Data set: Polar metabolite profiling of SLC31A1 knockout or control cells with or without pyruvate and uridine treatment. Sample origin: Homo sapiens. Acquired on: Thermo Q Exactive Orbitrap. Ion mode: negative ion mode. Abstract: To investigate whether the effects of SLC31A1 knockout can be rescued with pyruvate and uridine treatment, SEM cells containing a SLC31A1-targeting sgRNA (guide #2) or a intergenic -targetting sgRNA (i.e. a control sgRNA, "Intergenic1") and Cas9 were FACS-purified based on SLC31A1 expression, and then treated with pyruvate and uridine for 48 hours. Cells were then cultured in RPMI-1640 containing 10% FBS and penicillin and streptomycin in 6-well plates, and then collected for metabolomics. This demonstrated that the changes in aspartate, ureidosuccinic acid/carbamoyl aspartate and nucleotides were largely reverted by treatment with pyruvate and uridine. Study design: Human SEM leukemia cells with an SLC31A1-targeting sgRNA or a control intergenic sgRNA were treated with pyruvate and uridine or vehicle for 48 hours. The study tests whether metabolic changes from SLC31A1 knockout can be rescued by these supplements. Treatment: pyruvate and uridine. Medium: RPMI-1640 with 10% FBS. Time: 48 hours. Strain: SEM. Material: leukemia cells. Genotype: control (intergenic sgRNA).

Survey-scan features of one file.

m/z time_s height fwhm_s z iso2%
378.049 740 2.7e5 29 - -
153.990 740 1.4e5 14 - -
403.052 740 1.3e5 26 - -
201.041 740 9.2e4 23 - -
611.113 740 7.8e4 22 - -
449.057 741 2.2e5 58 - -
141.019 741 2.1e5 48 - -
431.047 741 1.6e5 20 - -
249.025 743 1.8e5 13 - -
405.068 743 1.7e5 63 - -
533.078 743 1.3e5 45 - -
599.111 743 9.0e4 43 - -
134.994 743 7.9e4 17 - -
356.026 744 7.7e4 15 - -
87.009 745 5.1e5 9 - -
383.047 745 2.4e5 23 - -
312.036 746 3.8e5 14 1 -
371.026 746 2.2e5 17 1 -
71.014 746 1.9e5 333 - -
317.052 746 1.0e5 26 - -
391.053 748 1.4e5 29 - -
129.056 748 7.5e4 345 - -
216.015 749 1.5e6 26 1 -
172.025 749 5.3e5 26 - -
565.105 749 1.2e5 49 - -
339.046 749 1.1e5 17 - -
315.995 749 8.5e4 17 - -
427.054 750 4.0e5 34 - -
87.009 751 5.2e5 186 - -
426.058 751 1.2e5 18 - -
189.041 751 1.1e5 39 - -
154.003 751 1.0e5 15 - -
97.029 751 8.3e4 37 - -
451.074 752 2.7e5 49 1 -
197.995 752 8.0e4 6 - -
80.965 754 8.5e5 11 - -
261.025 754 4.7e5 29 - -
361.042 755 5.9e5 17 - -
112.988 755 2.5e5 14 - -
387.057 755 2.1e5 23 1 -
381.031 755 1.8e5 14 1 -
353.037 757 3.0e5 12 - -
199.171 758 1.0e5 353 - -
166.999 758 7.5e4 22 - -
515.089 760 2.6e5 35 1 -
579.028 760 2.0e5 11 1 -
309.047 760 1.5e5 29 - -
567.123 760 1.0e5 12 1 -
408.047 760 7.4e4 22 - -
285.025 761 1.3e5 22 1 -
143.976 761 1.8e5 15 - -
231.051 763 1.2e5 23 - -
187.966 763 3.9e5 15 - -
369.009 765 1.1e5 15 - -
397.043 765 1.0e5 21 - -
162.894 765 8.8e4 37 - -
231.015 766 6.8e5 16 1 1
245.030 766 3.5e5 16 1 -
154.003 766 7.8e4 9 - -
80.965 768 8.4e5 22 - -
159.030 768 6.6e5 14 1 -
187.025 768 2.8e5 19 - -
345.059 768 9.3e4 14 - -
185.987 769 2.1e5 80 - -
169.014 771 6.8e5 17 1 -
303.036 771 3.2e5 31 1 -
493.063 771 1.2e5 31 - -
229.977 772 3.7e5 76 - -
157.014 772 2.6e5 22 - -
215.997 772 8.2e4 17 - -
537.106 773 1.4e5 17 1 -
105.019 774 8.3e5 19 - -
99.009 774 6.7e5 186 - -
219.015 774 2.7e5 26 - -
349.042 774 2.6e5 34 1 -
112.988 774 2.5e5 11 - -
73.029 774 1.8e5 23 - -
379.033 774 1.7e5 12 - -
139.004 775 1.1e5 85 - -
591.085 775 8.3e4 19 - -
124.988 775 8.2e4 23 - -
581.101 775 7.9e4 40 1 -
154.003 775 7.6e4 15 - -
477.090 775 7.6e4 14 - -
297.047 777 9.2e4 14 - -
210.986 777 1.3e5 15 - -
379.016 777 1.2e5 11 - -
153.990 778 8.2e4 28 - -
307.031 781 4.8e5 16 - -
115.076 782 9.0e4 354 - -
659.093 783 1.3e5 12 1 -
370.956 783 1.2e5 20 - -
391.032 784 9.4e4 40 - -
367.052 785 2.2e5 33 1 -
365.037 785 2.2e5 11 1 -
140.983 785 1.5e5 14 - -
72.993 785 1.1e5 34 - -
235.010 785 7.9e4 10 - -
292.978 786 1.5e5 17 - -
293.052 789 1.2e5 27 - -
